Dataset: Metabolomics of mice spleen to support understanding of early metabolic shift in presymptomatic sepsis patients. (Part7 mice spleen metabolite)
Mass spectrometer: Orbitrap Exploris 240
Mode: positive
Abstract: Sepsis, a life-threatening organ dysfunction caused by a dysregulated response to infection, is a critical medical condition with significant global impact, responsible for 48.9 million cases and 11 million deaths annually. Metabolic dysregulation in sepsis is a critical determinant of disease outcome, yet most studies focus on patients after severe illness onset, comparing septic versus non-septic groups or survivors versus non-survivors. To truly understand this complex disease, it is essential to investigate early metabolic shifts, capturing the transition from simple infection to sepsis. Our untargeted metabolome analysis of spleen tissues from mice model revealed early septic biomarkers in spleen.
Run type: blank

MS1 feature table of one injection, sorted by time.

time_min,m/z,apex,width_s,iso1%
10.97,469.295,1.1e5,8,-
10.97,99.080,7.9e4,44,-
10.97,318.264,7.9e4,13,-
10.97,631.392,7.6e4,13,-
10.97,206.988,7.4e4,7,-
10.97,609.881,7.4e4,9,-
10.97,315.134,6.8e4,3,-
10.97,243.195,6.8e4,19,-
10.97,454.767,6.4e4,5,-
10.98,468.290,1.3e5,5,-
10.98,213.160,7.6e4,20,-
10.98,503.799,7.0e4,3,-
10.98,331.889,6.5e4,7,-
10.98,97.101,6.1e4,12,-
10.99,732.547,3.3e5,5,39
10.99,514.377,1.1e5,11,-
10.99,564.359,7.6e4,49,-
10.99,197.117,7.4e4,7,-
10.99,528.768,7.3e4,9,-
10.99,163.075,7.2e4,28,-
10.99,136.990,6.6e4,8,-
10.99,207.159,6.2e4,13,-
11.01,492.364,1.0e5,11,-
11.01,337.272,7.6e4,13,-
11.02,540.411,2.1e5,6,-
11.02,470.351,9.7e4,11,-
11.02,244.191,9.4e4,55,-
11.02,242.248,8.7e4,4,-
11.02,369.384,6.9e4,7,-
11.02,359.243,6.9e4,5,-
11.02,153.127,6.7e4,7,-
11.03,688.521,4.4e5,5,44
11.03,255.232,3.6e5,7,-
11.03,584.473,2.1e5,6,-
11.03,237.221,1.7e5,7,-
11.03,664.428,1.6e5,4,-
11.03,231.232,9.6e4,3,-
11.03,248.258,9.2e4,3,-
11.03,679.341,8.5e4,55,-
11.03,85.101,8.4e4,21,-
11.03,277.214,7.4e4,5,-
11.03,119.086,6.3e4,9,-
11.03,397.271,6.2e4,5,-
11.04,691.350,1.6e5,60,-
11.04,694.496,1.2e5,129,-
11.04,760.463,7.8e4,9,-
11.04,187.133,7.4e4,18,-
11.04,114.066,5.4e4,5,-
11.05,485.306,3.7e5,6,24
11.05,952.578,2.4e5,7,59
11.05,716.516,1.1e5,12,-
11.05,661.538,8.7e4,92,-
11.05,253.180,8.4e4,22,-
11.05,199.133,6.5e4,24,-
11.05,330.009,5.5e4,7,-
11.06,183.174,8.7e4,85,-
11.06,113.096,7.4e4,5,-
11.06,88.022,6.9e4,11,-
11.07,496.385,1.8e5,7,-
11.07,269.211,7.9e4,77,-
11.07,213.185,7.0e4,4,-
11.07,309.241,6.3e4,4,-
11.08,429.240,1.6e5,11,-
11.08,463.293,1.5e5,5,62
11.08,628.500,8.7e4,4,-
11.08,495.224,8.2e4,35,-
11.08,197.154,7.9e4,18,-
11.08,619.527,7.6e4,39,-
11.08,469.295,7.3e4,4,-
11.08,470.811,6.8e4,9,-
11.08,253.142,5.9e4,4,-
11.09,908.552,3.4e5,6,63
11.09,708.456,1.5e5,5,-
11.09,700.264,1.4e5,87,-
11.09,422.327,1.3e5,10,-
11.09,684.297,1.2e5,99,-
11.09,286.274,9.8e4,8,-
11.09,518.812,6.9e4,7,-
11.09,168.102,6.4e4,5,-
11.09,104.071,5.3e4,9,-
11.10,71.086,2.5e5,17,-
11.10,672.490,1.5e5,6,-
11.10,452.358,1.2e5,5,-
11.12,790.589,9.0e4,3,-
11.12,517.778,7.5e4,11,-
11.12,532.710,7.2e4,7,-
11.12,632.277,6.3e4,7,-
11.12,308.279,5.8e4,5,-
11.13,864.526,4.0e5,6,60
11.13,312.362,1.9e5,10,-
11.13,358.368,1.9e5,5,-
11.13,167.034,9.1e4,7,-
11.13,587.868,6.7e4,21,-
11.13,70.073,5.8e4,5,-
11.14,661.312,2.8e5,114,-
11.14,628.463,2.0e5,6,51
11.14,352.321,1.1e5,6,-
11.14,535.335,1.0e5,34,-
11.14,206.988,6.8e4,8,-
11.14,135.969,5.7e4,10,-
11.15,193.122,8.8e4,40,-
11.15,609.881,8.0e4,8,-
11.16,113.132,9.8e4,9,-
11.16,70.065,9.0e4,208,-
11.16,624.236,8.7e4,16,-
11.16,300.290,7.0e4,9,-
11.17,297.241,2.1e5,6,-
11.17,665.460,1.2e5,204,-
11.17,103.075,7.5e4,24,-
11.18,292.285,3.8e5,5,-
11.18,407.337,1.1e5,5,-
11.18,585.440,8.9e4,4,-
11.18,601.374,8.5e4,4,-
11.18,143.070,7.5e4,4,-
11.18,257.248,6.8e4,4,-
11.18,326.147,6.7e4,12,-
11.18,446.802,5.9e4,11,-
11.19,659.287,3.1e5,5,-
11.19,513.321,1.1e5,16,-
11.19,512.316,1.1e5,5,-
11.19,306.300,8.8e4,5,-
11.19,225.185,7.5e4,9,-
11.20,776.473,4.5e5,6,48
11.20,637.305,2.9e5,5,41
11.20,87.084,2.3e5,16,-
11.20,675.262,1.2e5,5,-
11.20,415.211,7.3e4,28,-
11.20,267.230,7.1e4,12,-
11.20,347.125,6.8e4,20,-
11.20,776.232,5.9e4,13,-
11.20,106.086,5.7e4,9,-
11.21,631.392,9.3e4,28,-
11.21,452.358,8.3e4,3,-
11.21,657.586,7.4e4,40,-
11.22,389.306,1.2e5,4,-
11.22,213.160,7.3e4,39,-
11.22,70.073,5.9e4,9,-
11.22,246.178,5.3e4,3,-
11.24,183.138,8.6e4,28,-
11.24,172.170,6.8e4,43,-
11.24,233.175,6.6e4,5,-
11.25,258.214,9.4e4,133,-
11.25,187.133,9.1e4,10,-
11.25,243.195,8.0e4,61,-
11.25,491.309,7.6e4,3,-
11.25,521.773,7.4e4,11,-
11.25,199.126,7.2e4,9,-
11.25,177.956,6.9e4,6,-
11.25,119.085,6.4e4,11,-
11.26,269.247,4.0e5,7,-
11.26,732.447,3.7e5,5,53
11.26,556.342,1.4e5,5,-
11.26,139.112,8.9e4,136,-
11.26,330.009,5.5e4,7,-
11.27,309.240,1.2e5,9,-
11.27,244.227,5.9e4,11,-
11.27,571.461,5.5e4,5,-
11.28,564.359,8.3e4,32,-
11.28,664.662,7.6e4,9,-
11.28,469.296,7.4e4,17,-
11.28,716.435,6.6e4,7,-
11.28,132.102,6.0e4,5,-
11.29,557.348,1.3e5,25,-
11.29,470.351,1.3e5,11,48
11.29,315.253,9.6e4,6,-
11.29,518.812,8.9e4,24,-
11.29,433.332,7.8e4,4,-
11.29,350.947,7.4e4,19,-
11.29,245.051,7.1e4,3,-
11.30,688.420,3.3e5,5,53
11.30,280.263,2.2e5,5,-
11.30,601.373,1.6e5,7,-
11.30,448.336,1.1e5,7,-
11.30,84.044,7.9e4,145,-
11.30,306.300,6.9e4,11,-
11.30,447.282,6.6e4,5,-
11.31,644.394,2.6e5,6,53
11.31,291.195,9.4e4,70,-
11.31,143.070,6.6e4,9,-
11.31,527.435,6.4e4,5,-
11.31,150.112,5.6e4,6,-
11.31,133.961,5.1e4,6,-
11.32,600.368,1.8e5,6,-
11.32,349.237,1.8e5,5,-
11.32,152.969,5.9e4,7,-
11.32,287.269,5.8e4,7,-
11.32,221.153,5.7e4,5,-
11.33,359.243,7.5e4,27,-
11.33,187.096,6.0e4,16,-
11.33,478.368,6.0e4,7,-
11.35,790.588,1.8e5,8,-
11.35,426.324,1.4e5,10,-
11.35,404.311,1.1e5,6,-
11.35,452.358,9.4e4,5,-
11.35,579.361,8.5e4,30,-
11.35,503.799,8.1e4,28,-
11.35,257.247,7.0e4,13,-
11.36,296.899,9.0e4,173,-
11.36,193.970,7.1e4,14,-
11.36,192.008,6.3e4,12,-
